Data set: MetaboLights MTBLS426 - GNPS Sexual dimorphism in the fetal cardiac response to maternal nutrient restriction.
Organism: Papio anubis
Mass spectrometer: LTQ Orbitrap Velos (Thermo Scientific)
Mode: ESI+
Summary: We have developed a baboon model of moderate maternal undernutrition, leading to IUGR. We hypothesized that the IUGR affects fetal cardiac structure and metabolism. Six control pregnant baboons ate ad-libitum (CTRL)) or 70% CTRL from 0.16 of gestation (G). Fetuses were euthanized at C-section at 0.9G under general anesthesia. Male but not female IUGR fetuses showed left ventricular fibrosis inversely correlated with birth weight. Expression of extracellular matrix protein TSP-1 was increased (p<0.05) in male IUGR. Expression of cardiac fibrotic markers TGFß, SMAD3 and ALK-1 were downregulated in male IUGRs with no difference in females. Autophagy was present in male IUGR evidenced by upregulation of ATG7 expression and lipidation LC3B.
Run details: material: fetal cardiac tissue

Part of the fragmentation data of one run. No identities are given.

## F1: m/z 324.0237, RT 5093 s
179.0916, 23
180.0826, 9
225.0977, 8
264.1473, 29
265.0023, 18
266.0652, 24
282.1099, 14
305.3108, 63
306.2032, 100
307.2968, 31

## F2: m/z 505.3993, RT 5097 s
235.2792, 9
265.1619, 7
411.1034, 8
420.2539, 9
423.1359, 9
445.3562, 15
447.2794, 28
455.7745, 7
487.5489, 100
497.1451, 30

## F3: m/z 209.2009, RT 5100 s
82.9943, 18
111.1512, 4
123.0259, 7
149.0133, 78
151.1434, 13
153.1564, 13
167.0813, 57
168.0569, 30
181.2217, 6
191.1922, 100

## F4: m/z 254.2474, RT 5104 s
155.0919, 7
162.0595, 8
177.1834, 8
182.2308, 16
194.9974, 18
208.1015, 7
212.2208, 15
219.1605, 9
236.1907, 100
237.1113, 34

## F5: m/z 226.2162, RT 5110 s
86.0661, 20
100.0923, 28
141.0361, 8
150.0199, 11
166.0276, 75
183.1490, 13
184.0602, 10
184.9510, 11
208.1096, 100
209.1508, 58

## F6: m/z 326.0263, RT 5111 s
153.1493, 14
225.2408, 13
266.0044, 100
267.0358, 35
268.1541, 30
280.2540, 19
284.2210, 19
294.2873, 14
308.2619, 65
309.3199, 56

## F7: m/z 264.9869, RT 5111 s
181.0241, 2
207.0029, 5
221.9926, 9
222.9767, 100
223.9781, 73
224.9788, 29
247.9720, 3
264.9866, 72

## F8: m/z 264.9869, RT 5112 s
123.1122, 6
132.0864, 39
133.1139, 29
153.0972, 6
167.0907, 14
205.1055, 12
207.1854, 13
229.2163, 11
246.2985, 15
247.2628, 100

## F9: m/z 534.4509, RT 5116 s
420.4566, 9
446.4421, 16
448.3086, 13
474.2713, 10
476.4195, 26
490.3117, 10
498.7709, 23
499.6076, 13
516.5766, 100
517.5154, 36

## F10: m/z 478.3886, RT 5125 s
333.2719, 26
415.3225, 55
418.2780, 44
419.4477, 62
420.2493, 27
421.4588, 44
436.3584, 33
442.4424, 45
443.5132, 31
469.1871, 100

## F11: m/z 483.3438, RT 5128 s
223.1598, 14
301.2876, 13
329.2362, 24
343.3142, 37
399.0244, 30
409.4607, 16
421.4722, 15
423.2396, 52
465.5018, 100
466.3876, 83

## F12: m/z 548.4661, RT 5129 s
305.1141, 15
306.2681, 32
475.3412, 100
488.5284, 31
490.6991, 37
512.6094, 28
513.6647, 20
530.5533, 95
531.4859, 68
540.0134, 58

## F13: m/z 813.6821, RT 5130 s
183.9703, 100
528.3935, 5
559.6347, 6
673.6368, 17
753.7355, 13
754.7612, 19
755.6998, 22
771.6969, 13
795.1243, 7
795.8679, 38

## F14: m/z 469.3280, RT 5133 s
329.2675, 100
330.2736, 9
337.3997, 5
409.4485, 17
410.4048, 5
411.2743, 12
433.3876, 7
450.4550, 12
451.4647, 45
452.4966, 34

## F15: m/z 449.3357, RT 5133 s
109.9629, 27
131.0374, 27
138.0007, 65
149.0236, 54
150.0262, 36
157.0733, 30
161.9997, 38
179.0271, 100
391.2246, 41
413.8668, 30

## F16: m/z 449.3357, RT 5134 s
141.1149, 27
142.0973, 22
289.1517, 21
290.2317, 31
291.2985, 27
309.3491, 24
389.3249, 26
390.4049, 13
391.3487, 25
431.4721, 100

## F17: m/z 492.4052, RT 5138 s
270.2635, 65
271.2920, 17
407.1282, 47
432.2411, 31
433.3461, 24
434.3130, 62
446.8124, 14
474.4813, 100
475.4952, 77
483.9630, 34

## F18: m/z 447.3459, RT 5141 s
85.0615, 25
99.0256, 21
141.0681, 83
148.9457, 9
287.1526, 2
288.0587, 2
289.1277, 100
307.1934, 36
429.4651, 3
431.1535, 3

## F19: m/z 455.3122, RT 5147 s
171.0827, 18
267.2123, 19
293.1902, 18
315.2375, 21
325.2381, 24
395.3831, 94
425.8874, 25
437.3575, 100
438.4761, 73
447.0334, 46

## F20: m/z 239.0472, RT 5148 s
133.0155, 44
177.1252, 17
179.0443, 100
193.0512, 19
195.0682, 15
196.0748, 28
197.0273, 28
203.2114, 16
221.2069, 87
222.1951, 18

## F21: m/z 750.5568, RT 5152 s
361.3416, 20
364.3665, 19
387.4089, 8
390.4020, 100
609.7855, 9
626.7463, 73
663.7302, 10
707.5768, 14
732.7147, 44
744.8428, 7

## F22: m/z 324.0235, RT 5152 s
179.0266, 3
222.9765, 19
264.0030, 44
264.9868, 100

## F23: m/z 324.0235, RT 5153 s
137.0597, 17
170.0277, 13
179.1411, 21
210.2672, 25
264.1448, 39
265.0888, 18
282.1733, 32
295.1167, 14
306.2931, 100
307.3340, 35

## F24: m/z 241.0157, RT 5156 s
86.1006, 15
123.1563, 5
135.0329, 6
180.9882, 100
181.9378, 100
182.9874, 19
199.1518, 18
205.2004, 6
223.2454, 70
224.2324, 11

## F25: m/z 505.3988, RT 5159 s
389.4455, 12
417.3535, 20
431.4836, 14
435.5063, 9
445.4717, 37
447.2170, 32
463.0917, 14
487.4749, 100
488.5533, 25
489.4715, 11

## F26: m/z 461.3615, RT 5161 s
138.0009, 10
149.0231, 100
162.0011, 7
179.0274, 17
233.9391, 7
309.8730, 7
320.2931, 6
333.6756, 6
357.8118, 6
393.4327, 6

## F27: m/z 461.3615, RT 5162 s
85.0411, 56
99.0448, 39
141.0520, 80
155.1715, 64
289.1203, 100
303.1975, 99
307.2811, 46
401.2641, 33
403.2491, 63
443.4613, 64

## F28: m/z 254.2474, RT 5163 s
123.1059, 17
193.0183, 11
194.0383, 18
196.0690, 22
198.0580, 8
208.1673, 17
219.1850, 8
226.2005, 13
236.2735, 100
237.2373, 69

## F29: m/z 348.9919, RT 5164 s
90.9228, 32
95.0856, 43
103.8469, 44
112.0755, 100
121.8662, 38
138.0005, 63
182.1542, 40
189.0638, 39
218.0114, 45
336.0351, 35

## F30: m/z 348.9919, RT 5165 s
205.1111, 20
215.0905, 19
287.0154, 13
289.3293, 16
290.3529, 9
291.2197, 21
308.1340, 9
313.3546, 14
331.3151, 100
332.3307, 18

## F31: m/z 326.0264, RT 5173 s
123.1670, 11
191.1087, 10
265.0841, 17
266.1051, 53
267.1479, 40
268.2013, 20
284.2807, 12
291.3556, 10
307.3331, 35
308.2794, 100

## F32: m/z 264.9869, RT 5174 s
207.0031, 4
221.9926, 9
222.9767, 100
223.9781, 69
224.9789, 27
247.9724, 2
264.9867, 72

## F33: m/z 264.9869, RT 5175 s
132.0277, 30
133.1653, 32
149.0171, 8
163.1749, 10
181.0470, 11
191.2093, 7
205.1440, 7
207.0850, 9
229.1626, 7
247.2173, 100

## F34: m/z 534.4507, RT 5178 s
335.2797, 17
466.5195, 27
473.6591, 24
474.5678, 63
475.3964, 22
476.5648, 39
496.7432, 23
506.6971, 18
516.5904, 100
517.4606, 82

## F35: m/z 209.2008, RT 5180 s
127.0672, 2
139.1189, 4
148.9906, 43
166.1621, 6
167.0475, 6
174.0803, 4
182.2237, 28
183.9385, 2
191.1417, 100

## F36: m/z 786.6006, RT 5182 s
184.0004, 100
185.0273, 4
531.7979, 5
701.3643, 3
726.3643, 4
727.4917, 6
728.6568, 3
767.8265, 6
768.8040, 8
769.6662, 7

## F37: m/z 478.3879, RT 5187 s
337.2837, 32
393.1474, 32
417.4444, 27
418.3943, 35
420.3405, 35
421.2019, 33
436.4001, 31
459.9325, 45
461.5221, 100
469.8324, 25

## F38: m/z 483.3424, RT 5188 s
329.2339, 28
343.2727, 27
405.4568, 18
423.3401, 52
424.1582, 15
425.3684, 43
441.3073, 20
447.4793, 22
465.4571, 100
466.4557, 65

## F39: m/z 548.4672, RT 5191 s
306.2086, 19
419.4768, 23
463.2681, 19
474.3020, 15
475.4818, 59
489.3348, 22
529.8339, 27
530.4870, 49
531.5161, 100
540.1350, 26

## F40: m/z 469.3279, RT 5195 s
329.2926, 100
330.2913, 12
408.6967, 9
409.4566, 14
410.3702, 13
427.4821, 7
430.7484, 6
451.5236, 41
452.4687, 70
460.7970, 10

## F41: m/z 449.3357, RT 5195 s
138.0008, 77
149.0233, 93
179.0268, 100
265.2428, 38
266.9861, 39
391.2271, 42

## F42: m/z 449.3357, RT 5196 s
100.1173, 12
141.1148, 37
142.1100, 25
290.2339, 36
291.2467, 76
309.3327, 13
361.3460, 13
391.3410, 51
431.4645, 100
432.3805, 24

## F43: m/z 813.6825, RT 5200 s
183.9848, 100
528.3223, 6
529.3497, 7
673.6310, 13
753.7688, 9
754.7830, 14
755.6522, 14
771.5096, 14
795.8730, 48
796.9205, 8

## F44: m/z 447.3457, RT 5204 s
85.0157, 29
99.0436, 21
141.0172, 87
148.9773, 8
289.0972, 100
307.1750, 38
429.4361, 4
431.2620, 2

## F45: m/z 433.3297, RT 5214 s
85.0040, 35
127.1037, 53
141.0877, 66
275.1235, 81
289.1915, 100
293.1091, 25
307.2520, 24
320.9765, 39
415.4228, 83
416.4355, 52

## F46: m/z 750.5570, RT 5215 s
361.3824, 36
364.3499, 31
387.4742, 18
390.4330, 100
392.4783, 17
609.7271, 20
626.7887, 72
627.6100, 14
707.7151, 16
732.7659, 41

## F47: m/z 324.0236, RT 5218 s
178.9814, 18
243.1165, 16
264.0885, 44
265.0426, 28
266.0887, 12
283.1779, 21
289.2778, 19
305.3394, 31
306.3106, 100
307.2641, 42

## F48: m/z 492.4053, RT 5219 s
195.1355, 11
270.2492, 41
310.3622, 17
410.3339, 14
432.3994, 23
433.4343, 13
434.2696, 28
447.4913, 36
474.5746, 100
475.5317, 54

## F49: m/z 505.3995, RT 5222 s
369.2247, 11
417.4348, 20
445.3102, 20
447.4203, 20
463.4866, 13
469.5649, 12
487.5385, 100
488.5204, 22
496.8386, 30
497.6656, 11

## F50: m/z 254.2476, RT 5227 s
100.1189, 16
128.0480, 7
167.1367, 6
193.1591, 13
195.2177, 8
196.1493, 18
212.1650, 11
226.2012, 24
236.2394, 100
237.2048, 29

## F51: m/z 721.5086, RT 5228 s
184.1082, 29
597.6780, 100
598.7978, 32
637.6252, 28
661.5164, 89
686.7194, 27
702.8481, 27
703.8334, 73
704.7270, 23
705.5473, 23

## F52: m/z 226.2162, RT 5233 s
72.0886, 39
138.1544, 15
141.1418, 26
166.0761, 100
180.1506, 15
182.1978, 44
185.0025, 39
203.0880, 17
208.1557, 74
209.1506, 39

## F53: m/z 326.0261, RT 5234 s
88.0377, 10
132.1769, 17
181.0821, 12
192.1329, 12
205.0955, 10
266.1908, 100
267.2347, 44
268.2844, 16
308.1401, 92
308.8043, 24

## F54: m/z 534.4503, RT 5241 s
212.2207, 9
449.3293, 19
457.0562, 10
474.5095, 35
476.4584, 40
477.4691, 20
493.4805, 8
516.5729, 100
517.6191, 47
525.7571, 37

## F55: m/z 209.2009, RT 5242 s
111.0612, 11
137.1161, 7
139.0949, 7
149.0453, 28
149.8325, 7
166.9700, 35
168.0402, 23
182.1779, 18
191.1112, 100
191.9602, 9

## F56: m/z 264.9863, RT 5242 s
207.0031, 4
221.9924, 8
222.9766, 100
223.9779, 76
224.9787, 30
241.9895, 2
247.2424, 2
247.9709, 3
264.9865, 71

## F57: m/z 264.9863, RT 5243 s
123.1512, 12
132.0988, 35
133.1125, 30
149.0495, 20
151.1763, 13
153.1016, 18
181.1103, 12
205.0839, 35
246.2153, 12
247.1759, 100

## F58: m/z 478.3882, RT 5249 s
393.3214, 27
417.1342, 18
418.4932, 67
419.3476, 25
420.2825, 21
421.3395, 20
436.3625, 16
443.4529, 13
460.5288, 100
461.3976, 60

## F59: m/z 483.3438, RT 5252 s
297.1235, 19
301.2798, 21
329.3481, 23
335.2288, 16
398.2628, 23
423.3578, 78
425.4307, 36
465.4140, 100
466.4922, 88
474.5798, 19

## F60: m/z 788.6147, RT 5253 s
183.9834, 100
185.0666, 5
545.6932, 3
647.6506, 2
729.4205, 23
730.5861, 6
745.7289, 2
769.8629, 5
770.7609, 11
771.5773, 5

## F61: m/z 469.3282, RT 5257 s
171.0593, 5
329.2230, 100
330.3083, 5
384.1588, 5
409.3111, 21
410.2598, 8
411.2956, 9
433.3490, 6
451.4205, 49
452.4884, 46

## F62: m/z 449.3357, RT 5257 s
149.0234, 86
150.0253, 46
160.0195, 36
160.0468, 33
162.0009, 50
179.0265, 100
354.2307, 35

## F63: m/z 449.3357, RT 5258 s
85.0856, 26
141.1394, 56
142.0990, 44
290.1638, 40
291.2495, 76
309.2271, 20
389.2488, 26
391.3486, 38
431.3421, 100
432.4953, 25

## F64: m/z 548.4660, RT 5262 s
305.2310, 35
418.2698, 15
475.3835, 82
488.2723, 17
489.4059, 32
490.3773, 23
512.6509, 16
530.5679, 100
531.5611, 74
540.0713, 48

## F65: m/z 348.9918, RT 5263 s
101.9777, 61
163.0725, 75
179.0265, 100
214.1507, 67
243.2336, 67
256.2014, 61
277.7486, 66

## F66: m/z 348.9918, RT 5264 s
221.2300, 9
261.2788, 10
267.0443, 10
278.0071, 10
288.1966, 15
289.1980, 14
291.0021, 19
305.1068, 10
331.2549, 100
332.2017, 10

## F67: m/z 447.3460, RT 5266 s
85.0266, 30
99.0348, 23
141.0556, 94
148.9327, 11
286.9324, 2
289.1639, 100
307.2040, 46
429.3066, 3
431.2296, 4

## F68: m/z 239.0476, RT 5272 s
133.0791, 8
177.1127, 12
179.0122, 100
181.2057, 11
182.1453, 8
196.1259, 6
197.2076, 12
203.1150, 7
221.2296, 61
222.1212, 10

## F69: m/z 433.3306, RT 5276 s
127.0481, 63
141.0823, 94
148.9196, 42
275.0747, 100
289.1136, 84
293.2395, 33
307.2214, 32
320.9966, 58
415.3742, 89
416.3848, 39

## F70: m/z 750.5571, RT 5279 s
361.3239, 24
364.2781, 41
387.4069, 10
390.2718, 100
609.6928, 10
626.7542, 66
690.5967, 16
692.5593, 7
707.7479, 9
732.7249, 54

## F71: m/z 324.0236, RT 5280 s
123.1119, 12
158.0226, 11
180.0542, 39
235.2101, 14
259.2627, 26
261.1697, 20
263.2936, 20
264.2805, 100
265.1488, 25
267.1713, 19

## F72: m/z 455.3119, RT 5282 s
220.0963, 17
315.2957, 15
325.2306, 25
370.1800, 15
371.2629, 32
395.2685, 20
397.3768, 19
437.3286, 100
438.3810, 32
446.8433, 21

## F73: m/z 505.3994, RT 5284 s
421.1614, 15
431.5258, 13
444.8342, 16
445.4697, 21
446.5017, 16
447.4864, 19
469.6783, 12
487.4980, 100
488.5904, 46
497.0228, 48

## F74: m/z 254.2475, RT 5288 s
178.2281, 12
193.1061, 12
194.1286, 27
195.2397, 34
212.1607, 15
219.1973, 25
226.2311, 16
236.1792, 100
237.2322, 82
238.1630, 19

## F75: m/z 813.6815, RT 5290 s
183.9997, 100
184.8650, 5
571.6330, 6
673.7463, 12
728.6778, 5
753.7554, 6
754.7134, 23
755.7445, 21
771.6717, 16
795.9000, 37

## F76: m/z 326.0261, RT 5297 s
141.0589, 21
241.0371, 22
255.1951, 20
263.2780, 24
266.2118, 100
267.1484, 47
284.3204, 63
307.6740, 35
308.3192, 33
309.3341, 82

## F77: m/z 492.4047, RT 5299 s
236.0885, 27
270.2914, 100
271.2332, 28
407.2382, 82
408.3608, 38
432.3698, 66
433.4114, 50
434.3532, 69
447.5024, 66
475.4831, 96

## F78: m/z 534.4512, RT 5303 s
313.2856, 10
377.3857, 9
453.2381, 9
474.4153, 31
475.3478, 15
476.3151, 22
490.4113, 11
516.6198, 100
517.5063, 62
526.1697, 19

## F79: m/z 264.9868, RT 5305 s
207.0033, 5
221.9923, 8
222.9767, 100
223.9781, 79
224.9788, 31
247.2419, 3
247.9724, 3
264.9867, 74

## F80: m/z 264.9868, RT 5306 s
132.1709, 27
141.1703, 5
165.1814, 5
179.2173, 4
205.1516, 13
206.1210, 8
219.2331, 21
223.1833, 7
229.2657, 15
247.2907, 100

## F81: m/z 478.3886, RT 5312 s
328.4077, 15
393.4722, 15
418.4821, 34
419.3380, 18
420.2738, 35
421.3192, 21
433.1516, 17
436.6507, 16
460.3676, 85
461.3988, 100

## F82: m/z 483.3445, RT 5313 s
295.2055, 15
329.2361, 15
343.2612, 17
423.3716, 52
425.1691, 21
455.5206, 14
464.7952, 24
465.4528, 100
466.4283, 84
474.7010, 47

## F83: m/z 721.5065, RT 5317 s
184.0545, 24
465.3813, 24
578.5507, 18
597.6786, 100
606.8096, 27
661.6946, 26
663.6924, 23
677.3207, 21
703.6889, 96
704.6849, 43

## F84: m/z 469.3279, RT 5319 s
287.1800, 6
329.1996, 100
330.3332, 15
409.2175, 26
410.2769, 11
411.3006, 8
450.4690, 8
451.4837, 58
452.4698, 38
461.4928, 7

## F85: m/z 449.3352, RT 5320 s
98.0100, 16
138.0003, 56
139.9431, 19
147.1328, 24
149.0230, 38
168.1223, 20
179.0268, 100
203.8697, 23
391.2308, 34

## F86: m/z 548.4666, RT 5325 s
306.3090, 15
341.4001, 17
418.4503, 24
463.2982, 23
475.2879, 100
489.4724, 26
490.3237, 18
530.5857, 83
531.5533, 80
540.2065, 24

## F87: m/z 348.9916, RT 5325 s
95.0858, 56
121.1003, 55
122.9767, 63
126.0153, 51
132.9857, 49
179.0267, 86
223.7609, 61
257.1540, 49
257.8550, 52
288.9863, 100

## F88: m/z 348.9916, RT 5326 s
109.0138, 31
195.1448, 24
266.8060, 36
273.2154, 17
289.1985, 20
291.2184, 32
313.2487, 21
322.3057, 38
331.2954, 100
340.1708, 25

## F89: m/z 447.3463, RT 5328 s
83.0840, 2
85.0318, 25
99.0763, 20
141.0847, 89
148.9691, 9
289.1046, 100
307.2034, 35
429.4764, 3
431.3323, 2

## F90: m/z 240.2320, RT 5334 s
72.0092, 15
100.0475, 33
178.1153, 14
179.1309, 15
180.0079, 18
181.0759, 100
182.0095, 29
212.1126, 20
222.2381, 60
223.1135, 20

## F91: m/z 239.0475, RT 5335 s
133.1085, 10
177.1961, 5
179.1325, 100
181.1136, 16
193.1528, 13
195.1896, 6
196.1072, 15
197.1081, 28
197.7879, 6
221.1032, 66

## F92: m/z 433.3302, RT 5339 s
85.0875, 34
127.0862, 73
141.0439, 64
275.2253, 100
289.1573, 96
307.3089, 44
320.9713, 32
373.2914, 35
415.4371, 66
416.4276, 38

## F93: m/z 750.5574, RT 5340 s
361.2974, 41
390.3564, 100
392.3544, 14
626.6552, 72
652.6359, 12
691.0396, 13
692.7194, 13
731.9444, 14
732.6931, 34
734.1220, 10

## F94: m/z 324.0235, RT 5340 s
179.0271, 4
222.9763, 17
264.0031, 45
264.9870, 100

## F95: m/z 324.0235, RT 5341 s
179.1084, 11
238.1845, 10
239.0388, 16
264.1622, 10
265.1176, 32
278.3026, 25
297.2719, 9
305.3085, 45
306.2454, 100
307.2913, 63

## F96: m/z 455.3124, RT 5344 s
329.3287, 23
371.2120, 22
395.4016, 49
396.3354, 22
397.2353, 45
411.2585, 23
413.4205, 23
419.3129, 28
437.4230, 100
438.4124, 94

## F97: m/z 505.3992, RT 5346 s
203.1886, 12
207.8589, 13
237.1967, 10
301.3724, 10
326.3263, 9
431.5138, 23
447.1199, 30
487.5218, 100
488.5175, 30
497.4083, 29

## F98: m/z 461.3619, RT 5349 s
85.1001, 40
99.1231, 54
141.0879, 59
155.1064, 60
289.2299, 96
303.2484, 100
307.2076, 54
321.2727, 50
403.3992, 42
443.4518, 73

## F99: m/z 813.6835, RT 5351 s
184.0197, 100
557.6314, 10
571.6590, 11
673.6919, 14
753.8573, 24
754.7219, 30
755.7374, 30
771.7328, 14
777.8323, 10
795.8196, 43

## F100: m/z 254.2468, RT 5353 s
137.0789, 12
162.2052, 12
167.0731, 8
194.1750, 26
195.1844, 25
212.0568, 56
219.2556, 16
226.1371, 38
236.2698, 100
237.1319, 33

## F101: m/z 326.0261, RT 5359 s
168.1187, 27
265.1777, 55
266.1932, 99
267.1649, 71
280.2787, 27
284.1465, 37
291.3098, 35
307.3534, 56
308.2725, 100
309.3284, 51

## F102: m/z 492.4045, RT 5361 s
270.3021, 23
407.3520, 15
432.4947, 21
433.4181, 11
434.3566, 20
445.2769, 16
447.5246, 20
474.5552, 100
475.5671, 38
483.7866, 25

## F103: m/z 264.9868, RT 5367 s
207.0027, 4
221.9924, 8
222.9767, 100
223.9781, 73
224.9789, 31
247.2423, 2
247.9714, 3
264.9867, 74

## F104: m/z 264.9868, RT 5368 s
83.0438, 29
123.0827, 46
133.1694, 100
137.0272, 24
149.1051, 45
167.1635, 36
191.0186, 21
205.2478, 28
246.2739, 31
248.1724, 29

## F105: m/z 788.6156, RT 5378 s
184.0172, 100
185.0739, 5
186.2399, 2
504.5943, 3
727.9601, 2
729.5148, 36
730.6734, 7
745.6957, 5
770.7711, 20
771.6313, 5

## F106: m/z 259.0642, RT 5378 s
106.9891, 1
165.0193, 1
174.0742, 1
207.9606, 2
217.0191, 4
259.0649, 100

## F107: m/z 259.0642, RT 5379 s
135.1544, 15
147.0729, 16
171.1146, 6
190.9409, 13
199.1505, 20
201.1898, 23
213.1721, 19
217.1549, 34
241.2004, 100
242.2121, 40

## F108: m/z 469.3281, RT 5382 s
171.0292, 6
184.8341, 6
213.1926, 8
329.2870, 100
330.3319, 7
387.1472, 4
409.3858, 32
411.3399, 6
451.3611, 47
452.4941, 36

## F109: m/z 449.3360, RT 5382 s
138.0004, 79
149.0245, 69
152.1018, 37
179.0274, 100
261.0840, 36
266.9932, 47
281.8882, 39
337.2325, 56
349.8839, 37
417.7762, 34

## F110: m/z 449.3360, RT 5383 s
99.0941, 19
141.1005, 64
142.1104, 45
289.1273, 22
290.2127, 51
291.2530, 56
309.2474, 25
389.2628, 29
391.2592, 19
431.4664, 100

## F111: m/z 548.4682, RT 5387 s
419.2607, 14
474.3291, 13
475.4841, 100
488.4534, 22
489.3307, 36
490.2614, 12
512.6253, 23
530.4647, 91
531.4077, 44
540.0401, 26

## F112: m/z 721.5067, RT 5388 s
184.0708, 36
497.4686, 35
597.6722, 100
598.6848, 55
606.6596, 53
661.6353, 88
663.7061, 68
703.0395, 83
703.9528, 97
704.7913, 41

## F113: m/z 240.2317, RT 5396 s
86.1063, 27
152.1551, 20
179.2311, 14
180.1901, 40
181.0479, 85
181.9763, 38
199.9818, 11
208.1160, 14
222.2162, 100
223.1639, 14

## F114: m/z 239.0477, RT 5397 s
133.0941, 5
151.1134, 16
177.1807, 4
178.9925, 100
181.1219, 14
196.2368, 6
197.0264, 15
203.2238, 13
220.2554, 5
221.2812, 35

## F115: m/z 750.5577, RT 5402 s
361.3364, 16
364.2538, 16
390.2845, 100
626.6087, 42
664.8552, 10
665.4663, 12
692.5274, 18
707.7054, 18
732.7068, 46
733.5831, 27

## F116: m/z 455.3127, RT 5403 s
209.1431, 13
213.1263, 18
370.3150, 18
373.2269, 14
395.4214, 60
396.1089, 18
397.2057, 33
437.4795, 100
438.4074, 66
447.0877, 12

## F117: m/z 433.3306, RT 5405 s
85.0963, 45
127.0656, 92
141.0607, 91
275.1596, 100
289.1332, 78
293.1809, 38
307.2551, 41
321.0748, 40
415.4785, 67
416.4131, 37

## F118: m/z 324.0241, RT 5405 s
179.0266, 4
222.9764, 24
264.0030, 40
264.9868, 100

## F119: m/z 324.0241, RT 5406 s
239.2989, 17
263.2690, 24
264.1839, 58
265.0513, 20
266.2659, 17
282.1769, 20
287.3375, 29
305.3574, 34
306.3295, 100
307.2478, 43
